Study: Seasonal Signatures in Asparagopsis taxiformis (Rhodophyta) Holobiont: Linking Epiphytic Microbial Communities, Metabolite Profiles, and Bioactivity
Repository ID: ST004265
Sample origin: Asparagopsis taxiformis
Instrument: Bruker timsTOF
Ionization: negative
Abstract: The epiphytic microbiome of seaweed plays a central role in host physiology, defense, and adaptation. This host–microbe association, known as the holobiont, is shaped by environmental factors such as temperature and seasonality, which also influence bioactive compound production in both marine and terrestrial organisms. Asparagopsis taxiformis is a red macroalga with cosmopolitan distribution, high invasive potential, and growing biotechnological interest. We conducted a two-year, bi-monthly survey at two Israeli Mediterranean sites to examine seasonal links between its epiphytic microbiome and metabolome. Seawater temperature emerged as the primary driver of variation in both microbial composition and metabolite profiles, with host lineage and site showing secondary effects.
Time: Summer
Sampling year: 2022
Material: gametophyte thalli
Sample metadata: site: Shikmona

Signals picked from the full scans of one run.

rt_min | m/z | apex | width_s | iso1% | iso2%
8.20 | 487.183 | 1.7e4 | 9 | 23 | -
8.23 | 511.228 | 1.3e4 | 8 | 25 | 82
8.23 | 497.212 | 6.9e3 | 8 | 19 | 93
8.27 | 205.160 | 2.8e5 | 7 | 16 | -
8.32 | 253.218 | 2.2e5 | 9 | 18 | -
8.32 | 281.249 | 1.6e4 | 17 | 21 | -
8.32 | 471.348 | 9.8e3 | 8 | 27 | -
8.32 | 573.266 | 4.6e3 | 10 | - | -
8.32 | 571.268 | 4.5e3 | 10 | - | -
8.34 | 435.276 | 6.4e3 | 8 | - | -
8.37 | 291.197 | 2.0e4 | 6 | - | -
8.40 | 126.905 | 5.1e5 | 40 | - | -
8.40 | 535.169 | 3.2e4 | 9 | 22 | 35
8.40 | 499.193 | 1.5e4 | 9 | 22 | -
8.40 | 559.214 | 1.1e4 | 9 | 24 | -
8.40 | 172.911 | 1.1e4 | 12 | - | -
8.40 | 545.198 | 7.2e3 | 9 | - | -
8.40 | 186.926 | 5.0e3 | 9 | - | -
8.42 | 396.348 | 7.3e3 | 6 | - | -
8.44 | 303.233 | 1.7e5 | 7 | 22 | 3
8.44 | 635.282 | 6.2e3 | 10 | - | -
8.46 | 241.217 | 2.7e5 | 7 | 17 | 2
8.51 | 397.332 | 2.4e4 | 9 | 25 | -
8.54 | 279.233 | 1.8e5 | 7 | 19 | -
8.54 | 301.218 | 7.5e4 | 15 | 23 | -
8.54 | 353.306 | 3.5e4 | 9 | 23 | -
8.54 | 481.353 | 6.8e3 | 6 | - | -
8.54 | 768.955 | 4.6e3 | 6 | - | -
8.56 | 369.265 | 1.2e4 | 7 | - | -
8.59 | 341.306 | 1.3e4 | 9 | 21 | -
8.59 | 433.332 | 9.6e3 | 7 | 37 | -
8.63 | 373.067 | 1.3e4 | 7 | 15 | -
8.68 | 649.128 | 2.5e4 | 6 | - | -
8.68 | 651.126 | 1.8e4 | 6 | - | -
8.68 | 647.131 | 1.6e4 | 6 | - | -
8.68 | 690.284 | 1.2e4 | 96 | - | -
8.71 | 439.307 | 1.1e4 | 12 | 30 | -
8.71 | 484.306 | 8.7e3 | 5 | - | -
8.73 | 305.198 | 7.1e4 | 42 | 23 | 9
8.73 | 267.233 | 5.8e4 | 13 | 19 | -
8.76 | 351.291 | 1.6e4 | 8 | 24 | -
8.76 | 412.343 | 1.6e4 | 7 | - | -
8.76 | 352.322 | 1.4e4 | 7 | - | -
8.76 | 351.203 | 4.7e3 | 34 | - | -
8.79 | 341.270 | 5.1e3 | 8 | - | -
8.82 | 681.136 | 8.4e3 | 6 | - | -
8.82 | 677.142 | 7.0e3 | 6 | - | -
8.84 | 679.139 | 1.1e4 | 6 | - | -
8.84 | 305.249 | 1.1e4 | 8 | 25 | -
8.84 | 413.291 | 7.0e3 | 8 | - | -
8.84 | 534.302 | 6.4e3 | 6 | - | -
8.84 | 428.338 | 6.3e3 | 11 | 43 | -
8.84 | 233.191 | 5.8e3 | 6 | - | -
8.84 | 350.307 | 5.5e3 | 17 | 29 | -
8.92 | 697.408 | 6.1e3 | 7 | 44 | -
8.95 | 255.233 | 5.8e6 | 7 | 17 | 2
8.95 | 585.528 | 6.4e4 | 9 | 42 | 10
8.95 | 561.437 | 1.1e4 | 9 | 37 | -
8.95 | 323.220 | 8.1e3 | 9 | - | -
8.95 | 729.625 | 7.8e3 | 9 | 62 | -
8.95 | 896.543 | 7.7e3 | 7 | 59 | -
8.95 | 337.236 | 7.3e3 | 7 | - | -
8.95 | 663.505 | 7.0e3 | 9 | 45 | -
8.95 | 295.226 | 6.2e3 | 9 | - | -
8.95 | 658.278 | 4.4e3 | 24 | 28 | -
8.98 | 711.422 | 7.9e3 | 9 | - | -
8.98 | 313.239 | 4.8e3 | 9 | - | -
9.01 | 355.322 | 6.2e5 | 9 | 23 | 3
9.01 | 377.302 | 4.5e3 | 15 | - | -
9.01 | 467.232 | 4.4e3 | 78 | - | -
9.07 | 462.362 | 5.4e3 | 15 | - | -
9.10 | 303.233 | 1.0e5 | 11 | 22 | -
9.13 | 489.417 | 5.9e4 | 7 | 30 | -
9.13 | 429.395 | 2.1e4 | 7 | 31 | -
9.13 | 465.372 | 1.9e4 | 7 | - | -
9.13 | 445.333 | 7.1e3 | 7 | 29 | -
9.13 | 476.403 | 6.0e3 | 15 | - | -
9.16 | 281.249 | 1.7e6 | 11 | 20 | 2
9.16 | 655.422 | 8.3e4 | 7 | - | -
9.16 | 467.287 | 3.0e4 | 67 | - | -
9.16 | 611.544 | 2.6e4 | 11 | 48 | 12
9.16 | 701.427 | 5.1e3 | 6 | - | -
9.16 | 331.057 | 4.7e3 | 7 | - | -
9.16 | 477.360 | 4.5e3 | 19 | - | -
9.20 | 407.266 | 1.0e5 | 71 | 29 | 11
9.20 | 432.248 | 4.6e4 | 7 | 22 | 98
9.20 | 470.223 | 3.0e4 | 7 | 29 | 22
9.20 | 494.268 | 2.9e4 | 7 | - | -
9.20 | 492.270 | 2.6e4 | 7 | 32 | -
9.20 | 478.254 | 2.5e4 | 7 | 25 | 96
9.20 | 468.226 | 2.3e4 | 7 | 23 | -
9.20 | 295.265 | 1.2e4 | 17 | 19 | -
9.20 | 461.364 | 9.5e3 | 9 | - | -
9.20 | 496.365 | 7.2e3 | 13 | - | -
9.20 | 555.226 | 6.1e3 | 24 | 26 | 36
9.26 | 695.312 | 3.2e4 | 6 | 37 | -
9.26 | 727.075 | 1.6e4 | 6 | - | -
9.26 | 729.073 | 1.4e4 | 6 | - | -
9.26 | 681.297 | 1.3e4 | 8 | 37 | -
9.26 | 468.289 | 1.0e4 | 66 | 39 | -
